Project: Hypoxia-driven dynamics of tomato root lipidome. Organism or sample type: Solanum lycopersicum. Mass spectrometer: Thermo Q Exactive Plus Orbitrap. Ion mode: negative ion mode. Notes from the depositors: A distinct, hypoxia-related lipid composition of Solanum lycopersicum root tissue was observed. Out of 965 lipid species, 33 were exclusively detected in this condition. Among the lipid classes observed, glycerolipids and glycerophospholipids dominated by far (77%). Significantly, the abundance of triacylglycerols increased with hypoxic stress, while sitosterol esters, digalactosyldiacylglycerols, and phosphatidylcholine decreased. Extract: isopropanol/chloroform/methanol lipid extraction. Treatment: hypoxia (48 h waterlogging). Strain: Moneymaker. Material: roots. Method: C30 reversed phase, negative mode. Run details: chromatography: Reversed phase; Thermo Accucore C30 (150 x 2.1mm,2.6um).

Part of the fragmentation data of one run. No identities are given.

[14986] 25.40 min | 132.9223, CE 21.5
100.9322/6
115.9194/100
132.9222/19

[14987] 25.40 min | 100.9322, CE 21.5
57.0330/1
100.9321/100

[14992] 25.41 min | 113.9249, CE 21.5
68.9943/100
69.9976/91
97.9298/5
113.9249/50

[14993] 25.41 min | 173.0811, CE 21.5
59.0122/6
99.9242/7
111.0802/60
115.9194/5
116.9271/6
129.0541/6
129.0908/3
129.8780/16
145.0345/3
173.0811/100

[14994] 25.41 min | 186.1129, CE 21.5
70.0385/20
125.0958/60
141.9039/3
142.8972/9
158.8921/17
186.1127/100

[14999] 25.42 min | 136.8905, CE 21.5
93.0331/29
108.0206/5
108.8978/4
136.8905/100

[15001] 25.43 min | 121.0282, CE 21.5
94.0286/4
121.0282/100

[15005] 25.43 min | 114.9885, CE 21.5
68.9943/68
71.0486/5
97.9298/17
99.9243/100
114.9888/8

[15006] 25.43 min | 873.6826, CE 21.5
70.8971/100
70.9013/39
108.0350/23
135.9335/18
228.7620/22
628.8914/28

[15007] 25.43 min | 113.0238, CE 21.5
68.9942/100

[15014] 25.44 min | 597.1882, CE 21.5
100.9322/17
112.9841/12
115.9194/49
157.8947/4
158.9745/100
259.7844/4
273.7506/4

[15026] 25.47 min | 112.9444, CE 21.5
68.9942/100

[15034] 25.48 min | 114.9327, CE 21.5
68.9942/60
70.0456/26
71.0124/3
97.0289/3
97.9298/10
99.9243/43
114.9327/100

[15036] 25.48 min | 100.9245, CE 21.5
99.9243/35
100.9029/1
100.9246/46
100.9322/100
100.9441/14
101.0225/1

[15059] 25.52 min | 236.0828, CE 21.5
91.9298/26
103.9188/30
107.9252/6
137.1033/6
145.9297/14
174.0085/32
176.0244/73
178.0398/100
190.9274/12
203.8649/7
203.9406/16
204.9390/13
230.2009/6
236.0828/23

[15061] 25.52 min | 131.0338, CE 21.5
59.0123/11
81.8841/11
81.9113/11
85.0642/34
87.0438/100
87.0485/17
99.9242/36
113.9247/91
131.0338/35

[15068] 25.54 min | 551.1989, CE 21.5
68.9943/9
112.9842/100

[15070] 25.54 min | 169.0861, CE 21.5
71.0487/7
97.0646/5
121.0570/4
125.0595/10
125.0959/100
169.0862/38

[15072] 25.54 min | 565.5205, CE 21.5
59.0123/84
112.9837/78
247.2529/84
315.9732/90
334.7323/100
407.1271/91

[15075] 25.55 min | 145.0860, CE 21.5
83.0488/11
99.0802/5
99.9245/5
100.9322/39
101.0592/11
115.9194/100
116.9194/9
116.9273/5
145.0859/7

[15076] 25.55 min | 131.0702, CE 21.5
85.0643/31
87.0436/100
99.9244/74
113.0227/25
113.9250/83
131.0700/87

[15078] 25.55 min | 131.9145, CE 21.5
99.9241/9
100.9323/6
115.9194/100

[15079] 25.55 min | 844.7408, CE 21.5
277.2175/100

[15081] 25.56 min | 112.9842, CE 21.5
68.9943/100
112.9843/11

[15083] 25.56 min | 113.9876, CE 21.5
68.9942/100
69.9976/89
97.9299/5
113.9875/16

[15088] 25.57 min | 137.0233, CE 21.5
65.9819/8
93.0331/87
108.0200/15
137.0235/100

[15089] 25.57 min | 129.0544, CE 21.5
56.0496/21
85.0281/100
99.9244/32
101.0232/51
129.0540/26

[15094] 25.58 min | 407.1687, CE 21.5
67.5429/5
68.9943/8
70.9685/33
84.1471/6
88.6197/5
103.7413/6
112.9843/100
132.2138/6
175.3540/6
314.4583/6

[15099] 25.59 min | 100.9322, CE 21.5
57.0331/2
100.9322/100

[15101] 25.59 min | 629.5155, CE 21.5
451.4521/100

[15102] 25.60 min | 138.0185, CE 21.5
107.9339/2
108.0200/10
110.0240/2
111.0073/3
138.0185/100

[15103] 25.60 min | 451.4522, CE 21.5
50.1623/6
451.4521/100

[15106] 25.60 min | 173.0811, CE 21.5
59.0122/8
93.8683/3
99.9244/6
111.0801/55
112.0833/4
115.9194/5
116.9271/7
127.1112/5
129.0546/4
129.0909/7
129.8778/11
154.9456/5
173.0811/100

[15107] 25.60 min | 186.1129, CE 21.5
70.8824/12
125.0959/63
141.9039/3
142.8972/7
158.8921/6
186.1127/100

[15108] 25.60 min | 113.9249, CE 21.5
68.9943/100
69.9976/93
70.0374/16
97.9298/6
113.9250/49

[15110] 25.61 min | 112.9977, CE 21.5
68.9943/100

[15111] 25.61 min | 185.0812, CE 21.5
93.9685/8
97.0643/9
99.8649/8
123.0800/9
125.0959/35
138.8898/28
139.8885/11
140.8987/72
141.0908/100
141.9040/12
154.0736/9
156.8937/96
185.0809/75

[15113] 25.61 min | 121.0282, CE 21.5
68.9390/58
94.0282/3
121.0282/100

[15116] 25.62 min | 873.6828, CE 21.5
70.3014/100
145.3083/14
153.0470/13
361.5224/15
701.8699/14

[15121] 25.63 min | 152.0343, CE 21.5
91.9297/13
92.9275/6
108.0443/10
152.0341/100

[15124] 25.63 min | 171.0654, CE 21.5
69.9007/97
83.0486/9
88.9752/8
109.0643/14
117.8985/9
127.0385/9
127.0751/100
127.1116/15
151.0407/9
171.0654/48

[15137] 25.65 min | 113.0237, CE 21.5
68.9942/100

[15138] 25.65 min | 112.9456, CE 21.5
68.9942/100

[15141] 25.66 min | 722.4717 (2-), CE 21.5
152.9950/6
277.2173/22
279.2330/100
280.2361/11
413.2098/12
415.2254/29
591.3570/6
722.4706/8
1165.7137/14
1166.7197/6

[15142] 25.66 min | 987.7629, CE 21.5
74.0017/2
114.9826/2
220.8292/2
255.2327/15
269.2487/40
380.2040/2
391.2258/3
405.2390/2
578.8157/2
722.1500/2
987.7635/100

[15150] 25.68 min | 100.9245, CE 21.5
60.9286/2
100.9245/100

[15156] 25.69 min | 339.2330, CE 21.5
163.1115/3
339.2330/100

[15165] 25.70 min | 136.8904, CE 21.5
61.0576/3
62.9210/3
93.0331/25
129.1322/3
136.8905/100

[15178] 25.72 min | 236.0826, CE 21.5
87.9238/8
91.9300/25
103.9188/32
107.9241/8
121.8449/6
145.9295/13
174.0085/34
176.0243/93
177.2005/6
178.0401/100
190.9281/14
203.8648/6
203.9406/8
236.0830/25

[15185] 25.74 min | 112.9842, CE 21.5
68.9942/100
112.9842/10

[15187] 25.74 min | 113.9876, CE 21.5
59.0486/5
68.9942/100
69.9976/80
97.9298/7
113.9876/20

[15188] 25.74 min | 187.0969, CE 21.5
59.0123/3
125.0959/53
126.0988/2
142.8970/10
143.8977/11
158.8921/13
159.8930/20
187.0968/100

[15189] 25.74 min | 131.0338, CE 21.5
51.0690/10
59.0123/13
84.9933/11
85.0644/36
87.0436/100
99.9242/29
113.9248/77
131.0338/61

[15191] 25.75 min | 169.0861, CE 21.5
71.0487/8
97.0644/9
123.0803/5
125.0593/9
125.0958/100
169.0862/46

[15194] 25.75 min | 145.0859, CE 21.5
69.0022/23
69.0064/9
83.0488/9
99.0800/5
99.9244/7
100.9322/40
101.0593/11
101.9322/5
115.9193/100
116.9194/10
145.0857/7

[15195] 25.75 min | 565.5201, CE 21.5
75.0072/100
507.5138/22
565.5182/43

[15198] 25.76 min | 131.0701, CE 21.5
85.0645/33
87.0435/100
99.9245/53
113.9247/70
131.0701/85

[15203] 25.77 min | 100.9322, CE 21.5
50.9339/1
100.9321/100

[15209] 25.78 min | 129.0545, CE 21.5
70.9878/100
85.0279/60
101.0230/31
129.0546/22

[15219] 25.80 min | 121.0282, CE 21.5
90.9580/2
94.0282/4
121.0282/100
